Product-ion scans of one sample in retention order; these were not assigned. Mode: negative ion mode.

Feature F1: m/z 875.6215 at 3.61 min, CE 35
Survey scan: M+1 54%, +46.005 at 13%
(875.621, 999) / (857.607, 255) / (807.596, 252) / (718.827, 155) / (593.368, 211) / (383.056, 154) / (340.670, 159) / (308.672, 141) / (304.082, 144) / (281.247, 330) / (225.112, 135) / (189.174, 122) / (105.027, 103) / (104.135, 83)

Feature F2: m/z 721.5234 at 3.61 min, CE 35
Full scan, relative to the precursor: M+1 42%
(721.527, 999) / (628.217, 108) / (543.016, 104) / (536.812, 120) / (526.828, 125) / (483.506, 109) / (463.770, 111) / (360.202, 103) / (305.121, 106) / (295.228, 145) / (255.234, 157) / (146.974, 102) / (125.097, 101) / (118.027, 95) / (113.024, 360)

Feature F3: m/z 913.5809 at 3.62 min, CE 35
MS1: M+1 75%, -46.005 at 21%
(913.579, 999) / (637.261, 59) / (609.870, 53) / (605.382, 147) / (495.204, 43) / (456.516, 46) / (388.125, 46) / (366.329, 48) / (326.390, 48) / (277.179, 69) / (257.153, 186) / (184.915, 42) / (145.152, 35) / (113.872, 33) / (106.899, 30) / (104.037, 26)

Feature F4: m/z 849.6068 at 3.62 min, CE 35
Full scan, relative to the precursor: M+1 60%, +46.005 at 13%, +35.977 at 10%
(849.616, 999) / (831.597, 370) / (714.082, 97) / (659.596, 100) / (553.372, 125) / (427.321, 79) / (307.370, 106) / (298.812, 86) / (295.225, 97) / (284.877, 77) / (281.247, 135) / (255.232, 329) / (244.875, 74) / (197.117, 115) / (195.217, 67) / (173.059, 72) / (158.974, 78) / (144.181, 60) / (135.915, 67) / (130.858, 55) / (109.872, 49) / (100.933, 81) / (98.918, 46)

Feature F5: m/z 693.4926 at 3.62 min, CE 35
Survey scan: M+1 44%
(647.528, 999) / (647.332, 626) / (439.668, 555) / (427.064, 511) / (426.703, 616) / (334.336, 483) / (240.739, 580) / (106.855, 526)

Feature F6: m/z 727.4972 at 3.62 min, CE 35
(661.993, 175) / (639.090, 185) / (611.493, 161) / (414.670, 179) / (341.096, 171) / (281.249, 999) / (199.097, 139) / (112.986, 357)

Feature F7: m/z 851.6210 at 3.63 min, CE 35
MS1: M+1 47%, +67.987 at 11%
(851.620, 999) / (833.611, 446) / (639.569, 83) / (297.241, 199) / (295.226, 122) / (284.947, 78) / (281.247, 161) / (279.923, 77) / (255.232, 343) / (250.906, 78) / (233.123, 72) / (203.229, 75) / (184.083, 69) / (183.046, 69) / (155.107, 154) / (151.174, 63) / (141.818, 71) / (117.044, 50) / (100.968, 37) / (95.093, 40)

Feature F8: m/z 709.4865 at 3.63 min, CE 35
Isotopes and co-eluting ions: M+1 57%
(655.990, 316) / (524.210, 345) / (420.419, 372) / (330.316, 338) / (317.945, 320) / (283.264, 413) / (281.249, 999) / (255.233, 386) / (248.854, 309) / (233.039, 366) / (209.994, 302) / (176.106, 299) / (175.990, 325) / (150.064, 292) / (99.009, 577) / (87.990, 317)

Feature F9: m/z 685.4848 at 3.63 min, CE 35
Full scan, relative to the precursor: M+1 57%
(548.479, 278) / (507.316, 496) / (369.182, 244) / (255.231, 999) / (250.317, 238) / (214.068, 233) / (204.943, 291) / (158.974, 222) / (131.995, 255) / (112.985, 376) / (104.932, 239)

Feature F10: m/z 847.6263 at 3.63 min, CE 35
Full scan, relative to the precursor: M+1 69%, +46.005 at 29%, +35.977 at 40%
(847.625, 999) / (696.639, 44) / (642.317, 52) / (583.382, 98) / (569.398, 50) / (567.394, 43) / (541.592, 45) / (297.241, 83) / (281.247, 181) / (197.073, 44) / (167.107, 51) / (158.974, 48) / (157.041, 43) / (115.920, 40) / (106.878, 24) / (100.933, 46)

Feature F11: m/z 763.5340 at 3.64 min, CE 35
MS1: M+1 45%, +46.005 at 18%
(717.730, 102) / (717.570, 439) / (703.535, 134) / (627.518, 999) / (595.708, 117) / (546.188, 92) / (503.235, 106) / (158.177, 76) / (152.836, 84) / (131.044, 68) / (113.024, 109)

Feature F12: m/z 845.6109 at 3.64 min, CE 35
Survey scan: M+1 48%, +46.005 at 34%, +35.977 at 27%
(845.611, 999) / (581.369, 104) / (544.943, 80) / (431.323, 91) / (331.968, 85) / (314.219, 72) / (281.248, 186) / (222.088, 67) / (185.118, 72) / (176.109, 62) / (159.145, 75) / (130.886, 76) / (118.890, 48) / (111.088, 48) / (103.905, 46)

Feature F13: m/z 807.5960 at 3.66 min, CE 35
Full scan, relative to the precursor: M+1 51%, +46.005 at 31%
(807.594, 999) / (793.945, 43) / (761.417, 113) / (629.522, 80) / (529.369, 67) / (438.921, 46) / (297.242, 53) / (295.226, 67) / (255.231, 178) / (224.088, 39) / (158.974, 135) / (155.107, 125) / (148.895, 31) / (122.022, 35) / (115.920, 45) / (111.081, 28) / (100.933, 80) / (96.055, 28)

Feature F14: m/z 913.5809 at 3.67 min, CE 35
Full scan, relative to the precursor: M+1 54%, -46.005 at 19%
(913.580, 999) / (723.532, 90) / (717.340, 83) / (605.381, 77) / (257.153, 237) / (255.108, 66) / (123.156, 59) / (100.962, 44)

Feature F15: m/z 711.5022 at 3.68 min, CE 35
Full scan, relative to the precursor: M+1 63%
(610.396, 141) / (383.142, 85) / (358.717, 90) / (281.249, 999) / (277.760, 85) / (237.168, 93) / (194.186, 97) / (150.918, 93)

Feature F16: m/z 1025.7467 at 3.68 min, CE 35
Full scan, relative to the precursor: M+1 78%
(745.429, 859) / (368.310, 925) / (329.232, 909) / (293.708, 811) / (281.247, 999) / (236.904, 880) / (164.164, 720)

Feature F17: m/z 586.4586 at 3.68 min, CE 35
(540.354, 999) / (118.868, 613) / (86.012, 699)

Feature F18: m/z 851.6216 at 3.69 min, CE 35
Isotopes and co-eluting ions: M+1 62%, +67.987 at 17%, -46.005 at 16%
(851.622, 999) / (833.611, 311) / (673.358, 99) / (647.076, 82) / (555.388, 103) / (523.394, 78) / (395.995, 67) / (394.202, 69) / (297.241, 131) / (295.226, 291) / (291.143, 90) / (281.247, 100) / (255.231, 463) / (206.815, 73) / (199.133, 163) / (181.122, 73) / (171.101, 57) / (163.068, 57) / (155.107, 89) / (135.162, 46) / (126.969, 47) / (107.020, 45) / (100.933, 60) / (92.920, 30)

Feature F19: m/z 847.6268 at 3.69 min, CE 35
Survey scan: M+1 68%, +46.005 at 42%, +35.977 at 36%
(847.624, 999) / (745.658, 54) / (656.920, 51) / (517.502, 63) / (458.334, 56) / (414.046, 49) / (377.195, 47) / (297.242, 94) / (285.793, 52) / (281.247, 126) / (278.801, 44) / (272.326, 48) / (223.770, 47) / (211.095, 52) / (207.169, 41) / (195.791, 45) / (185.117, 83) / (172.011, 37) / (171.792, 39) / (169.122, 72) / (167.105, 53) / (164.810, 42) / (158.974, 62) / (145.110, 46) / (109.988, 33) / (100.933, 78)

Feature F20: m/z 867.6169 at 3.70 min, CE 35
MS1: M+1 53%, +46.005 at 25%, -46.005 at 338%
(739.044, 615) / (494.154, 659) / (479.274, 597) / (295.226, 796) / (281.247, 712) / (272.825, 618) / (255.231, 999) / (200.079, 508) / (164.944, 466) / (140.873, 452) / (120.122, 369) / (100.933, 688) / (90.930, 289)

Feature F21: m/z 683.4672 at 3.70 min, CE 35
(638.415, 556) / (513.062, 205) / (506.320, 999) / (505.318, 337) / (465.291, 273) / (437.324, 210) / (414.124, 248) / (167.106, 186) / (163.140, 190) / (140.117, 200) / (112.985, 494) / (106.864, 209) / (83.000, 193)

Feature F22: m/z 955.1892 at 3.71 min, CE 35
(916.598, 994) / (643.839, 999) / (382.284, 826) / (364.394, 973) / (344.833, 898) / (255.232, 914) / (175.849, 907) / (134.112, 625) / (104.896, 550) / (102.857, 539)

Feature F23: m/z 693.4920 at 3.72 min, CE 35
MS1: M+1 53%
(647.529, 887) / (647.336, 999) / (509.560, 710) / (282.741, 641) / (198.246, 572) / (161.956, 544) / (151.879, 695) / (117.008, 662)

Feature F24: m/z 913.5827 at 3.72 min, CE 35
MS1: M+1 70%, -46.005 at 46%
(913.581, 999) / (817.778, 174) / (718.948, 157) / (626.732, 157) / (469.942, 161) / (342.183, 251) / (283.755, 144) / (257.153, 331) / (251.247, 153) / (241.733, 143) / (218.145, 147) / (183.012, 130) / (179.831, 143) / (169.178, 134) / (158.974, 159) / (157.921, 125) / (155.044, 123) / (107.097, 87) / (100.059, 102)

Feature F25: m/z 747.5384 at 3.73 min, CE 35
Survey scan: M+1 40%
(747.537, 999) / (515.606, 185) / (500.264, 141) / (456.300, 132) / (281.247, 269) / (249.108, 115) / (244.308, 111) / (240.235, 121) / (207.986, 114) / (190.866, 111) / (185.998, 119) / (155.832, 107) / (133.162, 84) / (125.096, 162) / (119.863, 83) / (113.024, 267) / (107.960, 74) / (97.939, 69)

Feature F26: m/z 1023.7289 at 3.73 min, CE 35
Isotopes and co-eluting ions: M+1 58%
(650.237, 402) / (495.969, 364) / (403.737, 460) / (329.231, 614) / (306.754, 332) / (281.247, 999) / (241.068, 372) / (216.062, 331) / (127.068, 240) / (114.841, 209)

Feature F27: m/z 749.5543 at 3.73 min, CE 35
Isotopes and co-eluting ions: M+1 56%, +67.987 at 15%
(749.554, 999) / (539.357, 80) / (513.340, 106) / (471.332, 79) / (315.864, 65) / (277.216, 66) / (243.123, 76) / (227.200, 134) / (206.190, 68) / (199.023, 54) / (187.097, 148) / (157.018, 58) / (143.016, 48) / (142.064, 56) / (125.096, 353) / (110.948, 40) / (97.065, 60)

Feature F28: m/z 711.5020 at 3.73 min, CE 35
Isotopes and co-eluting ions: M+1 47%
(547.777, 131) / (490.732, 137) / (471.287, 122) / (422.337, 128) / (369.256, 130) / (339.990, 146) / (330.251, 114) / (282.252, 143) / (281.249, 999) / (132.043, 106)

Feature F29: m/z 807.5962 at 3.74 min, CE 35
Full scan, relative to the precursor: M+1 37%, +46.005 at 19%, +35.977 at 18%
(807.595, 999) / (761.618, 78) / (761.421, 72) / (728.884, 51) / (636.717, 51) / (629.518, 91) / (569.361, 49) / (509.841, 47) / (457.979, 59) / (415.437, 43) / (395.318, 41) / (392.857, 49) / (295.228, 69) / (281.248, 58) / (255.231, 171) / (223.074, 40) / (213.026, 46) / (205.051, 42) / (158.975, 121) / (155.107, 71) / (153.200, 37) / (115.920, 98) / (100.933, 147) / (97.907, 25)

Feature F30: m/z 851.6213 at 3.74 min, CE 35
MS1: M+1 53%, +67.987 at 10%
(851.622, 999) / (833.611, 431) / (720.262, 78) / (555.385, 105) / (396.961, 74) / (303.113, 73) / (297.242, 133) / (295.226, 199) / (281.248, 153) / (256.236, 69) / (255.231, 398) / (250.126, 69) / (228.106, 88) / (199.133, 128) / (181.123, 113) / (162.870, 56) / (158.126, 58) / (155.107, 59) / (125.096, 81) / (120.970, 51) / (99.008, 56) / (89.902, 40)

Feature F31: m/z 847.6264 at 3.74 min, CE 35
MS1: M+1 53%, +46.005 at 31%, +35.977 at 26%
(847.625, 999) / (567.386, 76) / (495.972, 43) / (307.148, 47) / (297.242, 104) / (281.247, 212) / (217.773, 39) / (185.117, 63) / (177.810, 46) / (169.122, 41) / (167.872, 34) / (167.106, 59) / (158.975, 39) / (148.936, 31) / (115.920, 38) / (106.904, 30) / (100.933, 51)

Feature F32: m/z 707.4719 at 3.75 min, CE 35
(644.268, 829) / (614.744, 790) / (391.837, 808) / (361.173, 845) / (352.984, 999) / (273.779, 853) / (266.792, 661) / (236.010, 713) / (189.938, 754) / (165.956, 711) / (103.916, 680) / (86.065, 786)

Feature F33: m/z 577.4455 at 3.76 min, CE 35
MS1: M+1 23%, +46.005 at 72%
(534.838, 431) / (533.455, 475) / (425.504, 384) / (364.902, 366) / (352.304, 352) / (339.077, 378) / (283.961, 343) / (249.232, 307) / (225.009, 471) / (219.175, 999) / (219.098, 338) / (211.201, 317) / (139.834, 341) / (137.152, 303)

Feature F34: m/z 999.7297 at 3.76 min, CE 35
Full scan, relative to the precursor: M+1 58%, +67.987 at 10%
(797.039, 108) / (775.142, 115) / (623.448, 149) / (404.660, 96) / (329.232, 696) / (311.220, 279) / (255.232, 999) / (254.031, 100) / (227.982, 90) / (194.006, 76) / (171.102, 95) / (109.897, 71) / (109.872, 58) / (108.002, 59)

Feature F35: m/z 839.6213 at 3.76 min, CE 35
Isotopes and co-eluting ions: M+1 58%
(839.620, 999) / (821.609, 377) / (625.614, 94) / (583.381, 129) / (543.387, 201) / (456.190, 91) / (442.855, 92) / (402.127, 87) / (295.227, 151) / (255.232, 178) / (226.223, 82) / (183.071, 86) / (169.123, 218) / (152.170, 70) / (133.988, 64) / (130.988, 89) / (115.920, 55) / (110.140, 66) / (106.899, 72) / (100.933, 63)

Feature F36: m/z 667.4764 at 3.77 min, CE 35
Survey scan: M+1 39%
(533.210, 983) / (511.554, 999) / (393.778, 942) / (353.329, 910) / (323.062, 938) / (97.050, 819)

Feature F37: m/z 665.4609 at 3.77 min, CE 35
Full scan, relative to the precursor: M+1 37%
(285.880, 141) / (215.478, 149) / (173.408, 999) / (147.342, 256) / (147.333, 273) / (147.324, 260) / (147.314, 589) / (147.304, 312) / (147.295, 288) / (112.363, 132) / (103.870, 136) / (100.262, 137) / (94.583, 125) / (91.130, 156) / (85.669, 121) / (79.417, 137)

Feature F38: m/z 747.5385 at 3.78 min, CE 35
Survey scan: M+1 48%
(747.540, 999) / (633.459, 109) / (583.171, 129) / (421.114, 101) / (293.211, 162) / (281.247, 264) / (273.808, 98) / (252.191, 106) / (141.078, 83) / (140.003, 83) / (125.096, 227) / (117.957, 68) / (113.024, 320)

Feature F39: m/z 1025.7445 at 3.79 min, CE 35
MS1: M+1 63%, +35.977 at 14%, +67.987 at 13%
(956.798, 179) / (682.266, 185) / (623.448, 232) / (593.474, 236) / (396.307, 161) / (393.717, 165) / (348.270, 146) / (329.232, 679) / (281.247, 999) / (280.184, 158) / (167.044, 126) / (139.044, 125) / (132.918, 120) / (111.118, 101)

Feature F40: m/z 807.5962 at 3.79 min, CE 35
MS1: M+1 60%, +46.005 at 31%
(807.596, 999) / (772.857, 59) / (761.620, 95) / (761.421, 100) / (638.305, 51) / (629.520, 76) / (507.763, 49) / (346.025, 51) / (297.242, 61) / (281.247, 50) / (255.231, 224) / (199.096, 53) / (178.826, 45) / (174.820, 53) / (171.102, 93) / (158.975, 219) / (156.887, 40) / (155.107, 113) / (143.045, 39) / (116.150, 31) / (115.920, 96) / (105.000, 28) / (104.141, 24) / (100.933, 193) / (89.982, 24)

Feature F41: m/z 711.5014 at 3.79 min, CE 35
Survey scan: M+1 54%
(484.868, 208) / (446.837, 189) / (281.249, 999) / (246.143, 193) / (208.128, 211) / (155.916, 187) / (120.932, 205) / (105.011, 208)

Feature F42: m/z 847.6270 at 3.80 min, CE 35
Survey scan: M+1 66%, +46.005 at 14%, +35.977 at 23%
(847.626, 999) / (802.544, 33) / (583.382, 56) / (567.386, 63) / (535.400, 30) / (468.195, 33) / (364.073, 27) / (297.242, 143) / (281.247, 253) / (271.248, 27) / (230.214, 27) / (185.117, 101) / (171.102, 26) / (169.123, 39) / (167.107, 104) / (160.043, 27) / (159.860, 23) / (151.099, 23) / (125.096, 22) / (124.141, 18) / (120.891, 18) / (106.859, 17) / (106.855, 18) / (100.933, 26) / (100.914, 18) / (93.924, 12) / (91.075, 13)

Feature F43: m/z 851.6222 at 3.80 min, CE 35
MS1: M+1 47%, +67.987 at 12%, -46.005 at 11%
(851.622, 999) / (833.610, 675) / (679.218, 107) / (555.388, 234) / (389.785, 99) / (297.241, 141) / (295.227, 411) / (255.232, 659) / (243.122, 132) / (225.814, 83) / (225.112, 164) / (199.133, 96) / (181.122, 191) / (163.112, 100) / (157.836, 66) / (145.012, 86) / (138.934, 69) / (118.976, 55) / (107.847, 50) / (96.027, 47)

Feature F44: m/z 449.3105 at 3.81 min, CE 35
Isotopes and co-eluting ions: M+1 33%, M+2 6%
(407.351, 999) / (341.304, 365) / (317.952, 108) / (139.076, 508) / (127.039, 388) / (89.088, 132) / (83.050, 200) / (67.991, 115)

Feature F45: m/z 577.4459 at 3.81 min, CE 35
(534.500, 244) / (533.454, 490) / (443.158, 245) / (309.281, 274) / (308.735, 317) / (261.914, 283) / (230.153, 279) / (219.174, 999) / (213.188, 233) / (192.791, 223) / (178.181, 261) / (92.869, 248)

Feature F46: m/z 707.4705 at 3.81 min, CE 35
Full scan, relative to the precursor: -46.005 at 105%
(663.736, 849) / (603.382, 818) / (421.325, 775) / (420.784, 701) / (106.894, 795) / (99.009, 999)

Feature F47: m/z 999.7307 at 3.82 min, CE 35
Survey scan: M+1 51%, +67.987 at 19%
(879.685, 70) / (677.599, 71) / (641.460, 143) / (623.453, 161) / (567.461, 138) / (547.401, 72) / (536.290, 67) / (480.381, 81) / (464.026, 77) / (384.854, 76) / (356.902, 69) / (354.233, 70) / (329.232, 747) / (311.221, 243) / (293.210, 79) / (255.232, 999) / (173.809, 55) / (167.812, 64) / (147.894, 60) / (125.048, 50) / (123.994, 60) / (116.127, 46)

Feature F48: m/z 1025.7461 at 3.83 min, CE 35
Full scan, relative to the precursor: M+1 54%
(763.539, 86) / (668.946, 91) / (641.462, 125) / (623.448, 115) / (593.474, 133) / (489.361, 80) / (420.008, 81) / (329.232, 524) / (311.221, 190) / (307.316, 72) / (303.843, 80) / (281.247, 999) / (210.005, 69) / (189.013, 75) / (151.898, 59) / (142.891, 54) / (137.140, 61) / (133.096, 53) / (130.023, 63) / (126.936, 58) / (107.013, 49) / (106.948, 56) / (100.933, 61)

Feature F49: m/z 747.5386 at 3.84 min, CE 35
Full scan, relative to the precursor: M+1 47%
(747.538, 999) / (469.318, 180) / (378.208, 157) / (362.156, 138) / (338.730, 149) / (314.127, 135) / (261.133, 146) / (227.200, 138) / (226.766, 138) / (210.993, 124) / (207.250, 137) / (184.239, 132) / (176.033, 125) / (162.182, 145) / (149.996, 150) / (132.952, 101) / (126.145, 102) / (113.024, 361) / (104.100, 80) / (99.939, 96)

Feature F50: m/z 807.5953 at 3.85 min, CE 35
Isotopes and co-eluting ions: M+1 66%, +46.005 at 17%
(807.595, 999) / (761.625, 97) / (761.426, 74) / (629.517, 72) / (627.516, 58) / (529.372, 89) / (484.832, 56) / (372.083, 54) / (338.106, 68) / (295.227, 120) / (255.231, 138) / (220.239, 56) / (217.106, 68) / (199.097, 57) / (190.773, 52) / (185.014, 47) / (158.975, 206) / (155.107, 134) / (125.159, 35) / (115.920, 88) / (100.933, 201) / (97.900, 28) / (88.098, 32)

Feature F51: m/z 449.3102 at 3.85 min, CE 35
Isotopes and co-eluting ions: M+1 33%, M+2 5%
(433.168, 198) / (433.049, 230) / (407.352, 999) / (357.262, 198) / (341.304, 389) / (328.249, 224) / (315.879, 196) / (314.875, 179) / (255.866, 208) / (167.030, 183) / (164.981, 172) / (143.067, 186) / (139.076, 889) / (127.039, 443) / (106.988, 227) / (106.984, 167) / (83.917, 194) / (83.050, 277)

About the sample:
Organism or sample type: Homo sapiens
Mass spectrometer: Obitrap ID-X Tribrid
Decomposition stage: Fresh
Material: tibial bone
Clinical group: deceased body donor
Method: HILIC, negative ESI, metabolomics
Time: 2-10 days (fresh, pre-placement)
Project: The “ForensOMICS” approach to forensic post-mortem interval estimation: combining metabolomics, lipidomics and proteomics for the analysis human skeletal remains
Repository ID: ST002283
